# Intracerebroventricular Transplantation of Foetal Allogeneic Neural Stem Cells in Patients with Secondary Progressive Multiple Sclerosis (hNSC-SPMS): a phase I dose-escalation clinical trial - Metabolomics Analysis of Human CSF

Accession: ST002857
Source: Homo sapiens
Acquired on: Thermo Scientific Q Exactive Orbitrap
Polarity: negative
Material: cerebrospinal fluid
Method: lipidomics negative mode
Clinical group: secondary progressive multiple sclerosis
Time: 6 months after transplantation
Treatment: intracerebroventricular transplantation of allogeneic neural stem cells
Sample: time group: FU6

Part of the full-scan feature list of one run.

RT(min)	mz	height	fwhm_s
0.37	291.0078	1.9e5	14
0.37	672.9715	1.7e5	6
0.37	306.9372	1.7e5	7
0.37	778.9928	1.6e5	5
0.37	680.9589	1.5e5	6
0.37	648.9269	1.4e5	6
0.37	656.9145	1.4e5	5
0.37	762.9619	1.2e5	6
0.37	820.9215	1.2e5	3
0.40	328.9846	1.1e6	8
0.40	246.9812	7.6e5	8
0.40	450.9803	3.4e5	7
0.40	368.9770	2.6e5	6
0.40	225.0074	2.1e5	16
0.40	286.9740	1.9e5	6
0.40	141.0522	1.7e5	14
0.40	344.9327	1.3e5	7
0.40	598.9551	1.3e5	4
0.40	508.9646	1.2e5	6
0.41	227.0410	1.6e5	6
0.42	261.0985	4.3e5	14
0.42	169.0650	1.6e5	5
0.42	365.0318	1.3e5	17
0.43	447.0351	1.2e5	11
0.49	283.0288	2.0e5	24
0.53	165.0400	3.6e6	10
0.53	149.0086	2.2e6	10
0.53	166.0396	3.8e5	10
0.53	150.0081	2.3e5	10
0.54	241.0389	2.2e5	8
0.85	137.0710	1.2e5	45
0.90	178.0978	1.6e5	66
1.12	137.0709	1.2e5	7
1.13	223.3753	4.3e5	4
1.13	222.6785	3.5e5	2
1.13	239.4449	1.3e5	4
1.13	222.6843	1.4e5	3
1.28	222.6795	2.7e5	2
1.30	223.3776	2.2e5	2
1.38	317.0369	8.5e5	6
1.38	223.3750	4.1e5	3
1.38	318.0363	1.6e5	7
1.38	141.0158	2.5e5	6
1.39	203.0225	3.5e5	113
1.41	297.0471	1.9e6	15
1.41	298.0462	3.5e5	9
1.41	299.0437	2.6e5	15
1.44	473.2180	1.2e6	5
1.45	222.6799	5.7e5	3
1.45	238.6731	2.0e5	3
1.46	223.0279	1.3e8	7
1.46	239.0593	5.2e7	6
1.46	224.0282	2.3e7	6
1.46	225.0249	1.4e7	7
1.46	241.0563	5.5e6	6
1.46	321.0503	2.2e5	5
1.46	223.3790	1.9e5	4
1.46	167.0191	1.6e5	6
1.46	321.0620	1.3e5	5
1.46	240.0591	6.8e6	6
1.46	223.3747	6.1e5	3
1.46	222.6841	3.2e5	4
1.46	239.4445	2.3e5	3
1.46	438.8247	1.7e5	7
1.50	201.0249	2.4e6	119
1.51	141.0158	2.2e5	31
1.53	222.6797	2.4e5	2
1.57	235.9735	5.1e5	111
1.60	225.0074	3.7e5	22
1.68	313.0786	1.1e7	5
1.68	297.0472	9.5e6	5
1.68	298.0470	2.0e6	4
1.68	299.0440	1.3e6	4
1.68	315.0582	3.8e5	7
1.68	316.0746	2.3e5	4
1.68	300.0434	1.7e5	5
1.69	331.0528	2.8e5	4
1.74	473.2181	1.6e6	5
1.78	300.0804	8.7e5	5
1.78	301.0775	5.4e5	6
1.78	209.0303	1.4e5	6
1.79	299.0808	5.4e6	6
1.79	167.0192	2.9e5	6
1.79	285.0653	2.6e5	6
1.84	265.1481	1.3e5	10
1.90	297.1530	1.9e5	12
1.90	301.0058	1.3e5	8
1.92	371.0660	1.2e6	7
1.92	359.0478	2.2e5	5
1.98	167.0192	2.1e5	5
1.98	423.0740	1.3e5	4
1.99	165.0399	2.7e7	4
1.99	149.0085	2.0e7	4
1.99	166.0395	2.8e6	4
1.99	150.0081	2.1e6	4
1.99	339.2002	2.2e5	5
1.99	150.9878	2.0e5	4
2.01	389.0767	3.8e7	4
2.01	449.0978	2.2e6	3
2.01	425.0534	1.3e6	4
